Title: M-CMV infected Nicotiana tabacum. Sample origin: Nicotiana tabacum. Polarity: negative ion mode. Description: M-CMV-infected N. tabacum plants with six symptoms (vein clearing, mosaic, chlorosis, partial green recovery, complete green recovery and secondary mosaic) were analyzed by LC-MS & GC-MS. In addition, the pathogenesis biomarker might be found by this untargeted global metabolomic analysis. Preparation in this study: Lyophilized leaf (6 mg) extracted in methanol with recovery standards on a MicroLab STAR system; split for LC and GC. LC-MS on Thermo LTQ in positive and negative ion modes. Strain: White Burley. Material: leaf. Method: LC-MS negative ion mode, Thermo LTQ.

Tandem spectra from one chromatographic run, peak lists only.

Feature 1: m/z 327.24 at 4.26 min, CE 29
<pre>
310.25 , 0.09
309.29 , 0.55
308.47 , 0.22
307.61 , 0.05
292.34 , 0.07
291.16 , 0.38
273.30 , 0.06
269.18 , 0.03
239.09 , 0.06
229.09 , 0.11
227.08 , 0.02
221.15 , 0.03
213.17 , 0.11
212.20 , 0.02
211.17 , 0.12
202.08 , 0.03
201.11 , 0.30
182.97 , 0.07
171.99 , 0.08
170.88 , 1.00
155.11 , 0.03
136.86 , 0.02
</pre>

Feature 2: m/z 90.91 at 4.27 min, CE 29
<pre>
90.72 , 1.00
58.90 , 0.01
</pre>

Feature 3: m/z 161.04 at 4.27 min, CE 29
<pre>
161.02 , 0.31
142.92 , 0.27
140.90 , 0.06
132.76 , 0.69
130.82 , 1.00
129.77 , 0.07
124.98 , 0.07
116.66 , 0.88
114.85 , 0.17
112.89 , 0.59
102.95 , 0.07
100.88 , 0.43
98.87 , 0.06
96.81 , 0.20
88.80 , 0.29
86.77 , 0.09
84.85 , 0.12
82.76 , 0.19
74.64 , 0.05
72.84 , 0.30
70.82 , 0.09
58.75 , 0.17
</pre>

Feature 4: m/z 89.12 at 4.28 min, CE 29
<pre>
88.77 , 1.00
74.89 , 0.01
70.86 , 0.01
</pre>

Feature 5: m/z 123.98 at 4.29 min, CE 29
<pre>
123.88 , 0.94
121.89 , 0.04
107.86 , 0.02
106.92 , 0.02
105.91 , 0.04
104.94 , 0.35
103.75 , 0.11
97.08 , 0.03
96.21 , 0.03
94.81 , 0.03
92.88 , 0.08
91.80 , 0.06
90.75 , 0.16
79.60 , 0.74
61.74 , 1.00
60.84 , 0.04
</pre>

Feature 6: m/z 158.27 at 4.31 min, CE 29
<pre>
158.08 , 1.00
157.04 , 0.18
</pre>

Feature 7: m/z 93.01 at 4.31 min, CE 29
<pre>
92.83 , 1.00
72.90 , 0.01
61.89 , 0.01
60.94 , 0.01
59.91 , 0.01
</pre>

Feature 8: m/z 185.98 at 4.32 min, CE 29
<pre>
167.99 , 0.45
166.91 , 1.00
165.91 , 0.38
154.90 , 0.11
154.06 , 0.07
148.92 , 0.08
147.91 , 0.30
146.94 , 0.31
145.80 , 0.14
140.88 , 0.25
134.90 , 0.07
133.88 , 0.08
124.95 , 0.29
123.90 , 0.19
123.00 , 0.14
121.90 , 0.10
116.78 , 0.11
115.52 , 0.17
92.83 , 0.19
91.69 , 0.22
91.09 , 0.16
88.86 , 0.08
</pre>

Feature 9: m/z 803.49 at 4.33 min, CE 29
<pre>
772.47 , 0.40
771.44 , 1.00
759.40 , 0.01
728.55 , 0.04
727.46 , 0.08
</pre>

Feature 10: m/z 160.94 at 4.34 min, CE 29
<pre>
160.97 , 0.34
142.73 , 0.29
140.97 , 0.05
132.86 , 0.53
132.19 , 0.09
130.94 , 1.00
130.00 , 0.11
128.96 , 0.05
124.77 , 0.08
116.74 , 0.76
114.80 , 0.16
112.73 , 0.39
100.64 , 0.34
98.54 , 0.11
96.82 , 0.34
88.78 , 0.26
86.64 , 0.08
84.90 , 0.07
82.86 , 0.22
74.63 , 0.06
72.87 , 0.34
58.80 , 0.12
</pre>

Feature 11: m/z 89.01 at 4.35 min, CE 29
<pre>
88.72 , 1.00
74.94 , 0.01
</pre>

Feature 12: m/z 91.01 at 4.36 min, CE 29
<pre>
90.77 , 1.00
72.89 , 0.01
60.03 , 0.01
58.94 , 0.01
</pre>

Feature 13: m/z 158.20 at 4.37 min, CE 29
<pre>
158.12 , 1.00
112.94 , 0.01
</pre>

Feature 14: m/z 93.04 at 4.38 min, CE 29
<pre>
92.73 , 1.00
72.95 , 0.01
71.90 , 0.01
62.01 , 0.01
</pre>

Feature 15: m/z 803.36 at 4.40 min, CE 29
<pre>
772.38 , 0.32
771.41 , 1.00
728.38 , 0.02
727.34 , 0.04
</pre>

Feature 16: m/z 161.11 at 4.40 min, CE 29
<pre>
160.94 , 0.33
142.90 , 0.22
132.86 , 0.57
130.82 , 1.00
129.69 , 0.07
128.98 , 0.06
124.98 , 0.06
116.82 , 0.72
116.08 , 0.08
114.85 , 0.12
112.88 , 0.42
102.89 , 0.09
100.82 , 0.28
98.92 , 0.06
96.84 , 0.31
88.86 , 0.41
86.82 , 0.12
84.74 , 0.11
82.66 , 0.11
72.83 , 0.36
70.78 , 0.07
58.85 , 0.09
</pre>

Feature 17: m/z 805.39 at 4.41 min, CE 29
<pre>
773.39 , 0.12
772.39 , 0.47
771.43 , 1.00
728.50 , 0.01
727.46 , 0.02
</pre>

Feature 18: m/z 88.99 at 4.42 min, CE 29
<pre>
88.70 , 1.00
58.92 , 0.01
</pre>

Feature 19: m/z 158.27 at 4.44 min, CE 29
<pre>
158.00 , 1.00
114.92 , 0.01
112.96 , 0.01
</pre>

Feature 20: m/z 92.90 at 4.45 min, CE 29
<pre>
92.66 , 1.00
76.91 , 0.01
60.06 , 0.01
</pre>

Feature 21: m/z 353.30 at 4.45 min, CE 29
<pre>
335.32 , 0.06
310.22 , 0.13
309.16 , 1.00
291.18 , 0.12
252.18 , 0.02
239.00 , 0.07
221.13 , 0.08
213.13 , 0.03
204.14 , 0.02
203.05 , 0.05
196.05 , 0.07
195.02 , 0.99
193.13 , 0.04
181.01 , 0.03
177.08 , 0.05
155.04 , 0.03
152.98 , 0.07
150.94 , 0.07
138.87 , 0.03
136.93 , 0.13
125.94 , 0.05
124.87 , 0.96
</pre>

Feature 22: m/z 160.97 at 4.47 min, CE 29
<pre>
161.08 , 0.11
142.99 , 0.19
133.04 , 0.49
132.42 , 0.12
130.86 , 1.00
129.81 , 0.04
128.93 , 0.05
116.69 , 0.66
114.89 , 0.08
114.23 , 0.05
112.81 , 0.44
100.84 , 0.34
99.00 , 0.06
96.90 , 0.33
88.89 , 0.26
86.93 , 0.05
84.85 , 0.13
82.67 , 0.16
80.60 , 0.06
72.78 , 0.30
70.80 , 0.09
58.71 , 0.11
</pre>

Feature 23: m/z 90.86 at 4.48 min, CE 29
<pre>
90.67 , 1.00
89.91 , 0.18
</pre>

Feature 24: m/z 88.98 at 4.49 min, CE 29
<pre>
88.80 , 1.00
76.01 , 0.01
74.99 , 0.01
58.87 , 0.01
</pre>

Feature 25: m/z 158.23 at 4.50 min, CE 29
<pre>
158.11 , 1.00
139.05 , 0.01
114.84 , 0.01
112.96 , 0.01
</pre>

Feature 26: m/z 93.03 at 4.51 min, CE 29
<pre>
92.81 , 1.00
59.91 , 0.01
</pre>

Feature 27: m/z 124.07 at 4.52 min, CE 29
<pre>
123.75 , 1.00
108.91 , 0.07
108.13 , 0.06
105.88 , 0.07
104.88 , 0.34
104.17 , 0.14
96.89 , 0.09
93.95 , 0.01
92.88 , 0.04
91.88 , 0.04
90.57 , 0.21
82.99 , 0.01
79.79 , 0.69
79.09 , 0.21
61.77 , 0.89
59.92 , 0.05
</pre>

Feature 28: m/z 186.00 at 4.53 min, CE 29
<pre>
186.12 , 0.10
168.07 , 0.41
167.08 , 1.00
165.90 , 0.45
165.20 , 0.11
155.07 , 0.10
154.11 , 0.08
148.90 , 0.16
147.97 , 0.43
146.86 , 0.26
145.78 , 0.07
140.90 , 0.20
134.86 , 0.07
125.92 , 0.07
124.95 , 0.19
123.86 , 0.32
123.10 , 0.21
121.68 , 0.10
115.90 , 0.13
92.85 , 0.17
91.82 , 0.16
90.70 , 0.15
</pre>

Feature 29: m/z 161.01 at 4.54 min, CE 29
<pre>
160.98 , 0.24
142.82 , 0.21
132.90 , 0.44
131.69 , 0.05
130.87 , 1.00
129.73 , 0.05
128.96 , 0.04
124.92 , 0.06
116.78 , 0.61
114.89 , 0.08
112.91 , 0.39
100.95 , 0.27
98.91 , 0.07
96.73 , 0.33
88.81 , 0.30
86.72 , 0.07
84.70 , 0.11
82.72 , 0.10
80.81 , 0.04
72.73 , 0.28
70.84 , 0.05
58.75 , 0.14
</pre>

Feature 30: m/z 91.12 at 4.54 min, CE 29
<pre>
74.98 , 1.00
</pre>
